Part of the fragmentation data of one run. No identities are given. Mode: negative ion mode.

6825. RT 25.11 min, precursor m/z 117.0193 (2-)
117.019:246 99.009:96 73.029:999

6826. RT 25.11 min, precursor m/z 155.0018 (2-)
172.958:999 128.537:165 128.035:245 127.204:164 123.614:170 123.009:181 118.269:164 112.432:175 102.087:161 97.573:182 96.970:166 96.102:148 96.009:160 94.282:154 89.014:148 78.959:428 72.993:385 69.153:149

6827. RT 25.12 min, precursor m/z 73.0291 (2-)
87.467:10 80.842:11 80.440:9 79.287:9 73.029:999 71.091:10 61.739:11 56.345:9 54.868:10 51.553:8

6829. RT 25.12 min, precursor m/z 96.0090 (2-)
111.092:48 96.009:999 80.128:45 78.959:276 78.200:57 77.969:469 70.325:49 68.047:48 68.014:500 60.848:44 54.245:49 52.019:443

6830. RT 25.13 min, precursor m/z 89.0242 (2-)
107.881:42 107.118:41 104.939:45 104.513:51 99.808:45 91.860:49 91.057:41 89.024:657 84.531:46 81.661:41 76.844:42 76.634:39 75.191:37 68.744:36 60.993:342 59.013:999 54.983:38 53.423:35

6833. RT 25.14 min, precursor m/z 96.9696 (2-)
96.970:229 78.959:999

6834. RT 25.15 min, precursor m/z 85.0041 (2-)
85.004:999 65.972:9 60.951:7 60.139:7 57.993:98

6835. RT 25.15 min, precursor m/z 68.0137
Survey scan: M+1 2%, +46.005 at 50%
68.014:999 65.998:23 50.003:556

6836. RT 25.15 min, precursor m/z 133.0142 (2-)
133.014:397 115.004:999 89.024:79 75.008:24 72.993:100 71.013:470 59.013:25

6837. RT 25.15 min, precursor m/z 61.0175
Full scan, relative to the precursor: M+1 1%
61.018:999 60.992:27 60.988:61

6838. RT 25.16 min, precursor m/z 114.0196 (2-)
114.020:85 96.355:18 96.009:999 83.479:16 81.970:16 80.793:16 72.993:156 72.009:34 68.014:20 67.543:17 65.015:14 60.883:15 58.124:15 52.019:117 51.950:17 50.594:13

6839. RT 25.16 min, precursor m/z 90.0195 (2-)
107.526:141 90.019:999 80.056:138 72.009:174 62.992:123 59.550:145 55.296:110

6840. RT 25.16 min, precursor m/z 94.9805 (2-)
94.981:588 76.970:999 68.014:25

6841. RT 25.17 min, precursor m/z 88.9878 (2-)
108.709:39 105.286:46 103.865:42 103.786:39 102.785:40 101.489:51 99.469:41 88.988:337 82.008:38 79.716:40 75.229:43 71.886:42 70.079:43 64.355:37 63.670:37 60.993:376 59.013:999 53.528:35

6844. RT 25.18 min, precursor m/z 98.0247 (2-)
99.883:6 98.025:999 79.509:5 75.287:6 75.200:5 70.029:9 64.052:5

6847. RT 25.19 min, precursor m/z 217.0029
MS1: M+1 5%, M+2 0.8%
217.003:89 174.992:456 96.970:37 78.959:25 59.013:999

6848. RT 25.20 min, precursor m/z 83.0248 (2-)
83.025:999 73.765:18 68.933:17 68.001:53 66.305:18 65.998:28 65.516:18 65.014:100 63.915:16 61.991:17 55.510:17

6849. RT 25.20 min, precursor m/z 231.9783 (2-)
187.988:74 59.013:999

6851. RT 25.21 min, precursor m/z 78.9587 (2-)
78.959:999

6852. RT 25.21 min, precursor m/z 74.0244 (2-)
87.907:22 86.410:24 82.564:21 74.024:999 72.342:24 71.583:25 67.947:23 67.324:21 65.078:19 64.454:22 61.736:20 59.634:22 59.029:24 57.993:418 55.919:19 54.989:19 53.835:18

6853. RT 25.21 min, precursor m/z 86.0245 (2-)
99.503:43 94.310:41 86.025:999 81.987:41 80.870:42 76.105:41 71.411:37 70.944:38 66.999:35 65.675:41 60.465:33 58.029:45 57.993:46 57.313:34 55.775:42 55.257:36 52.710:41

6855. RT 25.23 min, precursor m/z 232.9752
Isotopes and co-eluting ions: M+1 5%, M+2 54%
214.914:12 188.986:59 144.996:13 59.013:999

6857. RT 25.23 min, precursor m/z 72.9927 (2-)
84.780:8 74.521:8 72.993:999 67.211:8 63.336:7 60.036:8 58.381:7 51.900:7

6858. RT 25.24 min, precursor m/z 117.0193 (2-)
117.019:261 99.009:94 73.029:999

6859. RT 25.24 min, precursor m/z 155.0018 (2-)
172.958:999 144.622:193 127.629:185 122.940:234 119.087:182 112.541:178 111.056:247 106.695:198 96.970:864 95.050:177 94.034:192 88.723:184 84.045:304 83.129:186 74.024:295 72.993:219 71.238:188 59.013:242

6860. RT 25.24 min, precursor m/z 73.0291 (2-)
73.029:999 70.653:9 56.892:9

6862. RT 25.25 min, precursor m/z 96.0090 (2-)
113.858:65 100.400:49 98.000:54 96.009:999 78.959:93 77.969:759 77.745:54 73.913:46 68.105:48 68.014:560 67.177:42 66.600:47 62.558:61 52.019:366 50.003:52

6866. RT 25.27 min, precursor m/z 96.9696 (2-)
96.970:208 78.959:999

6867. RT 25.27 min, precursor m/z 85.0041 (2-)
102.572:10 98.501:9 85.004:999 74.996:9 63.961:8 58.810:9 58.327:9 57.993:105

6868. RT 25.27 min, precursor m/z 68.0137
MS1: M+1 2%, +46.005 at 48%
68.014:999 65.998:27 50.003:550

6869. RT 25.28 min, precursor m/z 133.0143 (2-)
133.014:486 115.004:999 89.024:77 87.009:11 75.008:11 72.993:107 71.013:408 59.013:29

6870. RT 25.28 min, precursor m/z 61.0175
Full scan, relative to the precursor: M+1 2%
61.018:999 60.993:30 60.988:58

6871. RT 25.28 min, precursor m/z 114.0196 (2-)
114.020:102 106.180:16 96.893:16 96.161:18 96.009:999 94.711:16 91.928:17 88.488:17 87.009:17 81.973:17 80.395:16 79.848:16 72.993:203 72.009:36 68.996:15 66.963:16 57.114:18 52.019:133

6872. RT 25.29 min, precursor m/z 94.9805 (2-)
94.981:599 76.970:999 68.014:28

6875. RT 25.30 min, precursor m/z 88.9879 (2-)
109.374:40 88.988:274 84.064:43 77.979:45 74.293:37 72.053:35 71.013:40 70.028:36 69.812:37 68.974:35 66.151:45 63.867:34 61.308:41 60.993:365 60.399:43 59.013:999 58.549:38 50.971:36

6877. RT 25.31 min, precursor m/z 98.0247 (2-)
106.870:5 98.025:999 71.013:7 70.029:10

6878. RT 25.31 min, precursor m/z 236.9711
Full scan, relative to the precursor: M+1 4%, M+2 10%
194.982:56 177.958:69 133.968:80 59.013:999

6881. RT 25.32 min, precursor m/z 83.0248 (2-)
99.486:20 98.723:19 91.446:24 83.025:999 68.001:107 65.998:40 65.014:113 64.679:20 59.428:21 53.394:17 52.377:15 50.143:17

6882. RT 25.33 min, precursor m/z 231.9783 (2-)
187.989:80 143.999:12 59.013:999

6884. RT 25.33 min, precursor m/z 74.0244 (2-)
76.638:19 74.024:999 72.076:21 70.962:18 69.612:18 68.120:20 67.604:18 61.831:19 58.005:114 57.993:467

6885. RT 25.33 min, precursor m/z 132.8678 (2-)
132.868:519 115.004:999 89.024:77 76.970:12 72.993:86 71.013:428 59.013:22

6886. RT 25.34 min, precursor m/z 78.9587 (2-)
78.959:999

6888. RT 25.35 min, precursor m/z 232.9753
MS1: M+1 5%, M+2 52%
214.914:10 188.986:58 144.996:12 59.013:999

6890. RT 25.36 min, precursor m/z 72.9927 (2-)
89.955:10 89.763:11 72.993:999 58.259:12 54.093:11

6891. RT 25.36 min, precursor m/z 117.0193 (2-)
117.019:230 99.009:89 73.029:999

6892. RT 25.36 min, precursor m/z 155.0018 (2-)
172.958:999 151.068:248 139.892:267 135.463:224 128.035:320 105.000:237 96.970:357 92.218:203 84.234:224 84.045:275 79.091:226 78.838:223 72.993:987 70.463:208 62.831:213 59.013:321 50.538:185 50.345:185

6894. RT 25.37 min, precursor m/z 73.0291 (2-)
77.791:11 73.029:999 71.480:10 68.796:10 67.828:9 60.019:8 58.977:8 55.019:8 54.896:8

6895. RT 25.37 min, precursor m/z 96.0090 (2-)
114.952:53 96.009:999 85.617:47 78.959:90 77.969:489 76.554:53 73.686:46 68.014:498 54.152:37 52.371:38 52.019:418 50.003:89

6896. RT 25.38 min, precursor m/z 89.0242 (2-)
97.638:41 96.076:36 93.157:37 89.024:741 82.516:38 80.109:38 76.188:41 74.809:34 65.250:38 63.770:31 60.993:439 59.584:32 59.013:999 57.443:35 56.648:32 55.990:39

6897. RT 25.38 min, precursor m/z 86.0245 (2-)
86.025:999 71.028:44 69.249:51 63.856:44 58.029:49 57.993:84 56.207:48 53.551:42 51.759:38

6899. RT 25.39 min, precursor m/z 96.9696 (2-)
96.970:227 78.959:999

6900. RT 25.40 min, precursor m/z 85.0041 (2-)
101.142:8 99.954:8 85.004:999 75.621:7 75.502:9 69.752:10 66.423:8 60.159:9 57.993:94 56.936:8 54.548:8 52.608:7

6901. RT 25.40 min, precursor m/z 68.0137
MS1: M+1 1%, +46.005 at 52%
68.014:999 65.998:23 50.003:512

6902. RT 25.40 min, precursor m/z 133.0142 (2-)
133.014:424 115.004:999 89.024:83 76.970:13 72.993:98 71.013:470 59.013:33

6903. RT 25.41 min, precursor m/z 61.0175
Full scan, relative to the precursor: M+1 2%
61.018:999 60.993:33 60.988:68

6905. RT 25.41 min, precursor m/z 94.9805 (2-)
94.981:551 76.970:999 68.014:12

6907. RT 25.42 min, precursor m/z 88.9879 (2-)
104.258:37 102.913:33 102.079:37 99.856:40 91.205:36 88.988:224 83.625:34 82.663:33 78.424:32 75.625:37 75.449:34 67.666:35 66.726:39 60.993:330 60.407:32 59.811:30 59.013:999 53.117:31

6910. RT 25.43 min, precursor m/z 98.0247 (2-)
98.025:999 80.014:5 70.029:8 63.407:5

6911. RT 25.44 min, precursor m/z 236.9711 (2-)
194.982:64 177.958:78 133.968:102 132.961:10 59.013:999

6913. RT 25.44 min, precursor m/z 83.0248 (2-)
83.025:999 81.039:21 80.681:20 78.279:19 74.707:21 74.413:24 73.263:25 68.001:32 65.998:25 65.960:19 65.738:19 65.014:100 63.538:22 62.867:19 59.412:19 58.141:18 54.241:18 50.511:17

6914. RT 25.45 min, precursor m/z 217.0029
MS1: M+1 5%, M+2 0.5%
217.003:69 174.993:409 96.969:36 78.959:11 59.013:999

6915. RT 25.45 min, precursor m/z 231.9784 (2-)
187.989:87 59.013:999

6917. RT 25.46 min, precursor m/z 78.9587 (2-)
78.959:999

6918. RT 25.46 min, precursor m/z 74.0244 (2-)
80.272:18 74.024:999 59.909:20 59.013:19 58.934:18 58.005:115 57.993:424 57.602:16 53.693:18 51.145:18

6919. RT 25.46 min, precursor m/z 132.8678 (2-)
132.868:625 115.004:999 89.024:73 76.970:24 75.008:14 72.993:125 71.013:468 59.013:29

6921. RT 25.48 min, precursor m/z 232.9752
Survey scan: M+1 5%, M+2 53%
214.914:13 188.986:62 144.996:14 59.013:999

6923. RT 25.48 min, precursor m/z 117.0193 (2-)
117.019:255 99.009:96 73.029:999

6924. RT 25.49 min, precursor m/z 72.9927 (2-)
80.892:10 72.993:999 67.595:8 67.518:10 64.533:9 59.678:8 55.609:9 53.630:8 50.423:9

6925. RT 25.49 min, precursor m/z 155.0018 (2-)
172.958:539 165.709:294 126.123:287 126.018:249 110.069:275 96.970:302 84.045:444 78.363:278 77.015:303 72.993:674 72.181:270 66.803:213 59.013:999 57.348:212 52.513:178 51.640:196 51.240:189 50.405:288

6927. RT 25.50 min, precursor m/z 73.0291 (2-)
73.029:999 68.518:8 62.960:9 59.842:8 55.199:9

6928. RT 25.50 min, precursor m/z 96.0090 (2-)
110.044:43 107.488:61 104.308:69 98.589:46 96.009:999 88.993:54 78.959:125 77.969:602 68.014:466 67.652:44 63.472:41 62.388:43 57.192:46 52.019:539 50.003:42

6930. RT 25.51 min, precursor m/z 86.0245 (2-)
102.958:63 86.024:999 80.762:51 80.277:60 75.351:56 73.998:51 72.213:50 71.585:49 67.935:45 66.752:49 63.528:46 59.008:50 58.029:57 57.993:99 57.326:47 52.612:44 51.240:43

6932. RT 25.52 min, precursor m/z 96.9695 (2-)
96.970:218 78.959:999

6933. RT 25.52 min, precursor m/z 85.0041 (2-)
97.401:10 92.768:9 88.828:10 85.004:999 62.965:8 62.921:8 57.993:97 54.411:8 53.493:8

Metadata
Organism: Mus musculus
Instrument: Thermo Exactive Plus Orbitrap
This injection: treatment: cystine starvation plus LPS; method: HILIC, negative mode; material: bone marrow-derived macrophages; genotype: wild type; time: 9 h; chromatography: HILIC; XBridge BEH Amide (150 x 2.1mm, 2.5um)
Dataset: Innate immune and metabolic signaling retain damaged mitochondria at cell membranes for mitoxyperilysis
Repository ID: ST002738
